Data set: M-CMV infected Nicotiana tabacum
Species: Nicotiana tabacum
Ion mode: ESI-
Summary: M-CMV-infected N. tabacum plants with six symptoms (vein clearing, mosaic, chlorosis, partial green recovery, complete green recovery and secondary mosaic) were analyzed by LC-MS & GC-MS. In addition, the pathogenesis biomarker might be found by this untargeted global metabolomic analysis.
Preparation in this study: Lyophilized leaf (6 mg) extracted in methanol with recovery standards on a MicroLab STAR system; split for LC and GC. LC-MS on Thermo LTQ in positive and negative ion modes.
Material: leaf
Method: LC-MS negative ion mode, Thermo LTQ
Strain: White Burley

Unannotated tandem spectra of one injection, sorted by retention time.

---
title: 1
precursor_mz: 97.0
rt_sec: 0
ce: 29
mz: [52.7]
rel: [100]

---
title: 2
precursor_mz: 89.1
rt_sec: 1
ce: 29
mz: [88.8, 59.0]
rel: [100, 1]

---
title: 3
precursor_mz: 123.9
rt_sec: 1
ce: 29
mz: [61.6, 79.6, 123.8, 104.8, 78.8, 105.8]
rel: [100, 61, 30, 6, 4, 2]

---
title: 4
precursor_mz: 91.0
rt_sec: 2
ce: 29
mz: [90.8, 71.9, 58.9]
rel: [100, 1, 1]

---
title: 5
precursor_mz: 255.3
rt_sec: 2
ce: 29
mz: [255.3, 237.2, 210.7, 227.2, 192.9, 211.3, 197.4, 235.5, 252.0, 228.2, 167.1, 234.4, 195.1, 238.0, 226.3, 127.8, 239.1]
rel: [100, 50, 17, 16, 12, 10, 7, 6, 6, 5, 4, 3, 3, 2, 1, 1, 1]

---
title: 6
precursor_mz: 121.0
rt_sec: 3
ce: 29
mz: [120.8, 92.8, 102.8, 100.8, 60.8]
rel: [100, 12, 5, 1, 1]

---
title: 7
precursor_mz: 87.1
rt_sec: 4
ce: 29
mz: [86.7, 85.7]
rel: [100, 8]

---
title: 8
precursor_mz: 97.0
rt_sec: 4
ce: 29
mz: [96.7, 52.6, 79.0]
rel: [100, 3, 1]

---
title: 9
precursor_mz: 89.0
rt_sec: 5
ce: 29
mz: [88.8, 71.0]
rel: [100, 1]

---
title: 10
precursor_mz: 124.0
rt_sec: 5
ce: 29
mz: [61.8, 79.6, 123.9, 105.1, 91.7, 78.8, 105.8]
rel: [100, 70, 27, 7, 5, 3, 3]

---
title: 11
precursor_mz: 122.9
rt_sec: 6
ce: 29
mz: [122.9, 104.9, 59.7, 93.6, 77.9, 58.7, 103.8, 61.0, 120.9]
rel: [100, 14, 7, 5, 4, 3, 2, 1, 1]

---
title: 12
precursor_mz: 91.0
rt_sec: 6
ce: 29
mz: [90.9, 88.8]
rel: [100, 1]

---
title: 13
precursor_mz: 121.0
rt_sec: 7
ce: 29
mz: [120.8, 92.8, 102.8, 60.6, 100.9, 77.9, 76.0]
rel: [100, 8, 5, 2, 1, 1, 1]

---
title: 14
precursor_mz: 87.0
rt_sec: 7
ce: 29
mz: [86.7, 86.0]
rel: [100, 11]

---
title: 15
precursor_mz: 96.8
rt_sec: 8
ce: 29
mz: [96.7, 52.8]
rel: [100, 3]

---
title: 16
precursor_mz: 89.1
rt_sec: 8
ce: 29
mz: [88.8, 58.9, 70.9]
rel: [100, 1, 1]

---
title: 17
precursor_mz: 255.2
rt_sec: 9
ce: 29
mz: [255.2, 236.8, 211.1, 241.8, 236.1, 237.5, 139.2, 232.0, 235.4, 223.0, 239.4, 227.9, 238.4, 191.9, 233.9, 179.9, 177.9, 209.0]
rel: [100, 66, 41, 35, 31, 25, 22, 21, 17, 13, 11, 10, 7, 7, 7, 4, 4, 4]

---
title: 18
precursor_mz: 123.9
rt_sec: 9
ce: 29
mz: [61.8, 79.6, 123.9, 104.5, 105.6, 59.7, 90.8]
rel: [100, 63, 33, 7, 3, 3, 2]

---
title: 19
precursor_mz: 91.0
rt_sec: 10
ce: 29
mz: [90.9, 89.1, 70.7]
rel: [100, 2, 2]

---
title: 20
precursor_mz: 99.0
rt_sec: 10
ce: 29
mz: [98.7, 54.7]
rel: [100, 5]

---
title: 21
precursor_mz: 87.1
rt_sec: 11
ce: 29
mz: [86.7, 85.7]
rel: [100, 6]

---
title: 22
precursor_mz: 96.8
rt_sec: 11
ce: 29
mz: [96.6, 52.7]
rel: [100, 4]

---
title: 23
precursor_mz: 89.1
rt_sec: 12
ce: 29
mz: [88.7, 59.0]
rel: [100, 1]

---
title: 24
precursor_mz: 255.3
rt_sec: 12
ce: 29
mz: [255.3, 237.2, 234.3, 227.1, 235.9, 241.5, 211.0, 192.9, 192.2, 215.2, 225.4, 228.3, 212.0, 242.1, 239.4, 238.3, 208.1, 126.1, 133.9]
rel: [100, 30, 19, 15, 10, 10, 8, 4, 3, 2, 2, 2, 2, 2, 2, 1, 1, 1, 1]

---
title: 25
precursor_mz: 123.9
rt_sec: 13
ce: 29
mz: [61.6, 79.6, 123.9, 79.0, 105.0, 103.9, 105.8]
rel: [100, 79, 39, 17, 6, 2, 2]

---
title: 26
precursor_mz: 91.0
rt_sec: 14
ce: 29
mz: [90.8, 89.8]
rel: [100, 14]

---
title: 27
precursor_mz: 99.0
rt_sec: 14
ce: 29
mz: [98.6, 54.7, 52.9]
rel: [100, 4, 1]

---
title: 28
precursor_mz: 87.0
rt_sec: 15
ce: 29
mz: [86.8, 85.9]
rel: [100, 9]

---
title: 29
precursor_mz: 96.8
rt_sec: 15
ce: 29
mz: [96.7, 52.8]
rel: [100, 3]

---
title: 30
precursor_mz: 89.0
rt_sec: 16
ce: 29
mz: [88.8, 87.9]
rel: [100, 7]

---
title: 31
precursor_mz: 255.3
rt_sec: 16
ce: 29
mz: [255.0, 237.1, 241.1, 193.0, 234.5, 212.1, 194.8, 226.0, 220.0, 236.0, 238.0, 183.3, 167.2, 210.7, 208.7, 170.0, 139.1, 151.0, 243.1, 227.1, 230.9, 223.3, 241.9, 87.0, 180.1]
rel: [100, 43, 19, 18, 12, 11, 11, 10, 9, 9, 9, 8, 8, 7, 5, 5, 4, 4, 3, 3, 3, 3, 3, 2, 2]

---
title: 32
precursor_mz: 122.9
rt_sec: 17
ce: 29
mz: [122.9, 103.8, 61.7, 105.0, 59.7, 94.9, 77.9, 78.7, 58.8, 96.9]
rel: [100, 7, 7, 5, 5, 4, 3, 2, 2, 2]

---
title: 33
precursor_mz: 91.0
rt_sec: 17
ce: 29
mz: [90.8, 72.9]
rel: [100, 1]

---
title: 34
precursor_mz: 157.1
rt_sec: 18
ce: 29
mz: [156.9, 112.9, 139.0, 111.0, 113.8, 128.9, 114.8]
rel: [100, 5, 4, 1, 1, 1, 1]

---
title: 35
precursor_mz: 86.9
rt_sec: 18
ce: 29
mz: [86.7, 85.7]
rel: [100, 9]

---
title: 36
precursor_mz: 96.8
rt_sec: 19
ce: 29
mz: [96.7, 52.7, 63.9]
rel: [100, 3, 1]

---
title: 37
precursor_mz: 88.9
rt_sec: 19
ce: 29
mz: [88.8, 87.9]
rel: [100, 9]

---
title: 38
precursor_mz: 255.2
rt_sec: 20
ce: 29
mz: [255.3, 237.1, 229.0, 235.4, 211.1, 195.7, 232.1, 154.2, 219.1, 124.8, 236.0, 238.4, 234.5, 193.0, 227.3, 192.1, 155.7, 97.1, 140.8, 213.0, 179.0, 139.2, 239.2, 152.2]
rel: [100, 35, 20, 15, 12, 11, 11, 11, 10, 7, 7, 6, 6, 6, 4, 4, 3, 3, 3, 2, 2, 2, 1, 1]

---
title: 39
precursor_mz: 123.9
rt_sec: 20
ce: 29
mz: [61.7, 79.5, 123.8, 104.9, 105.8]
rel: [100, 72, 28, 6, 2]

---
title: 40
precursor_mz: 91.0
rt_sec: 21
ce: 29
mz: [90.7, 89.0, 71.9]
rel: [100, 1, 1]
